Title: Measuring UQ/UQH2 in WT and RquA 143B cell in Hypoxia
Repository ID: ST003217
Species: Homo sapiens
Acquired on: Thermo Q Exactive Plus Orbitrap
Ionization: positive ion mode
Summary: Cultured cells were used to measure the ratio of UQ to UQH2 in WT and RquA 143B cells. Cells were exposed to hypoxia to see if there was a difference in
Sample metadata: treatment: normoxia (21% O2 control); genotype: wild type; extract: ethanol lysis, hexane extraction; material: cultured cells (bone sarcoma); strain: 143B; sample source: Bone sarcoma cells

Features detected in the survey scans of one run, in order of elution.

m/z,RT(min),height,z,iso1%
629.626,4.18,4.5e4,-,-
910.644,4.18,1.2e5,1,54
896.553,4.19,5.7e4,1,66
915.603,4.19,8.4e4,1,50
814.703,4.19,6.1e4,-,-
966.628,4.19,5.9e4,-,-
631.363,4.20,1.4e5,-,-
648.386,4.20,6.1e4,1,49
752.570,4.20,1.0e5,-,-
749.586,4.20,4.8e4,-,-
678.504,4.20,4.5e4,-,-
789.895,4.21,1.4e5,1,34
942.616,4.21,1.2e5,1,32
824.545,4.21,8.9e4,-,-
799.539,4.21,6.7e4,1,52
750.554,4.21,5.3e4,-,-
665.454,4.21,5.0e4,-,-
906.572,4.21,4.4e4,-,-
856.523,4.21,7.0e4,1,61
619.456,4.21,4.1e4,2,73
603.965,4.21,9.0e4,-,-
677.502,4.21,6.5e4,-,-
661.414,4.22,1.5e5,-,-
688.449,4.22,8.3e4,1,46
683.404,4.22,7.9e4,1,47
730.572,4.22,5.2e4,-,-
662.434,4.22,4.3e4,-,-
600.517,4.22,4.3e4,-,-
648.981,4.22,4.2e4,2,52
825.551,4.22,5.2e4,-,-
707.023,4.22,4.6e4,-,-
962.672,4.22,1.5e5,1,59
950.635,4.22,1.2e5,1,63
702.419,4.22,8.1e4,-,-
749.425,4.22,7.2e4,-,-
629.610,4.22,5.7e4,-,-
633.625,4.22,5.5e4,-,-
709.561,4.22,5.5e4,-,-
732.816,4.22,5.0e4,1,46
653.326,4.22,4.7e4,1,43
693.365,4.22,4.6e4,1,44
958.569,4.22,4.1e4,-,-
632.986,4.22,1.4e5,-,-
680.479,4.22,1.1e5,-,-
728.529,4.22,8.0e4,-,-
637.358,4.22,6.0e4,1,48
648.480,4.22,5.7e4,-,-
967.626,4.22,4.2e4,1,48
915.614,4.23,5.1e4,-,-
749.577,4.23,4.3e4,-,-
736.040,4.23,4.1e4,-,-
932.626,4.23,1.1e5,1,63
605.468,4.23,6.1e4,-,-
678.001,4.23,4.3e4,-,-
722.567,4.23,6.9e4,-,-
741.486,4.23,1.1e5,-,-
896.667,4.24,1.3e5,1,52
623.386,4.24,1.0e5,1,40
917.597,4.24,7.3e4,1,46
664.542,4.24,4.3e4,1,45
603.457,4.25,1.4e5,1,36
629.475,4.25,4.7e4,-,-
662.513,4.25,7.6e4,-,-
742.586,4.25,4.6e4,-,-
769.520,4.26,4.1e4,-,-
616.626,4.26,7.8e4,1,27
922.682,4.26,7.4e4,1,53
923.680,4.26,4.0e4,1,58
727.427,4.27,9.6e4,1,25
677.469,4.27,8.6e4,1,56
943.604,4.27,6.1e4,1,58
723.537,4.27,5.9e4,1,51
927.637,4.27,1.7e5,1,56
805.597,4.27,8.2e4,-,-
800.632,4.27,7.7e4,1,35
650.533,4.27,7.1e4,1,56
615.495,4.27,5.1e4,-,-
620.512,4.27,4.7e4,-,-
827.543,4.27,1.5e5,1,62
656.499,4.27,1.0e5,-,-
683.524,4.27,8.8e4,1,50
676.554,4.27,7.5e4,-,-
816.587,4.27,7.4e4,-,-
830.560,4.27,7.3e4,-,-
652.551,4.27,6.9e4,1,53
617.512,4.27,6.4e4,1,42
655.490,4.27,6.2e4,-,-
743.577,4.27,6.2e4,-,-
674.536,4.27,6.0e4,-,-
757.557,4.27,6.0e4,-,-
700.559,4.27,5.9e4,-,-
643.529,4.27,5.6e4,-,-
856.573,4.27,4.5e4,-,-
817.602,4.27,4.3e4,-,-
781.555,4.28,1.3e5,-,-
657.505,4.28,1.1e5,1,40
819.612,4.28,1.1e5,-,-
611.523,4.28,9.6e4,1,55
764.515,4.28,8.9e4,-,-
730.569,4.28,8.0e4,-,-
813.691,4.28,7.7e4,1,69
862.633,4.28,7.4e4,-,-
814.550,4.28,6.3e4,1,53
824.561,4.28,5.8e4,-,-
650.644,4.28,5.2e4,1,60
863.663,4.28,5.1e4,-,-
643.524,4.28,4.9e4,-,-
642.518,4.28,4.9e4,-,-
976.656,4.28,4.6e4,-,-
798.600,4.28,1.5e5,1,48
704.578,4.28,1.1e5,1,42
681.494,4.28,8.6e4,-,-
791.432,4.28,5.6e4,-,-
714.547,4.28,4.6e4,-,-
722.564,4.28,4.6e4,-,-
625.526,4.28,4.1e4,-,-
635.523,4.28,4.0e4,-,-
994.718,4.28,1.4e5,1,51
739.534,4.28,1.4e5,1,64
641.514,4.28,6.1e4,-,-
838.630,4.28,5.6e4,1,36
702.549,4.28,5.1e4,-,-
729.534,4.28,4.8e4,-,-
631.513,4.28,1.7e5,-,-
988.650,4.28,7.9e4,1,57
954.722,4.29,5.1e4,-,-
727.516,4.29,1.7e5,1,73
670.466,4.29,1.6e5,1,50
653.444,4.29,5.4e4,1,36
720.049,4.30,1.7e5,-,-
710.488,4.30,5.9e4,-,-
972.736,4.30,1.6e5,-,-
698.452,4.30,1.1e5,1,51
974.744,4.30,4.3e4,-,-
765.542,4.30,1.7e5,-,-
681.428,4.30,8.2e4,-,-
691.028,4.31,1.6e5,-,-
704.565,4.31,5.1e4,-,-
636.437,4.31,4.2e4,1,43
662.007,4.31,1.4e5,-,-
629.546,4.31,1.0e5,-,-
973.740,4.31,9.2e4,-,-
829.558,4.31,6.6e4,-,-
630.395,4.31,4.2e4,1,37
807.581,4.31,6.7e4,-,-
628.618,4.32,5.0e4,-,-
628.552,4.32,1.5e5,-,-
790.674,4.32,1.1e5,1,42
846.624,4.32,1.1e5,1,55
791.564,4.32,6.7e4,-,-
659.521,4.32,4.7e4,-,-
804.640,4.32,1.5e5,-,-
713.459,4.32,8.2e4,-,-
819.609,4.32,6.4e4,-,-
764.563,4.32,1.7e5,-,-
605.470,4.32,1.5e5,1,38
600.521,4.32,1.5e5,-,-
625.514,4.32,1.1e5,-,-
668.433,4.32,5.8e4,1,51
654.567,4.32,4.8e4,-,-
839.603,4.33,1.1e5,1,59
601.523,4.33,1.1e5,1,32
704.578,4.33,5.6e4,-,-
822.637,4.33,5.0e4,-,-
626.527,4.33,1.7e5,-,-
631.492,4.33,9.6e4,-,-
828.698,4.33,6.1e4,1,61
850.683,4.33,5.5e4,1,58
655.578,4.33,4.5e4,-,-
646.618,4.33,4.7e4,1,48
611.367,4.33,4.5e4,1,32
749.069,4.33,1.6e5,1,21
724.505,4.33,1.1e5,-,-
664.626,4.34,1.1e5,1,38
627.537,4.34,1.2e5,-,-
628.621,4.34,8.6e4,-,-
627.420,4.34,7.3e4,1,35
666.643,4.34,6.1e4,1,41
604.453,4.34,6.7e4,-,-
824.539,4.34,6.6e4,-,-
686.615,4.34,4.4e4,-,-
652.545,4.34,4.5e4,1,65
777.588,4.35,1.8e5,2,71
807.110,4.35,1.1e5,1,24
789.598,4.35,1.1e5,-,-
636.603,4.35,4.9e4,1,49
741.529,4.35,4.4e4,-,-
601.439,4.35,5.2e4,1,40
725.553,4.35,1.6e5,1,47
612.165,4.35,5.8e4,1,62
790.564,4.35,5.8e4,-,-
603.529,4.35,5.7e4,-,-
635.527,4.36,6.2e4,-,-
711.437,4.36,1.1e5,1,53
836.127,4.36,7.0e4,1,28
818.633,4.36,1.3e5,1,55
822.540,4.36,6.3e4,-,-
614.475,4.36,4.3e4,-,-
772.587,4.37,4.4e4,-,-
831.569,4.37,7.7e4,1,69
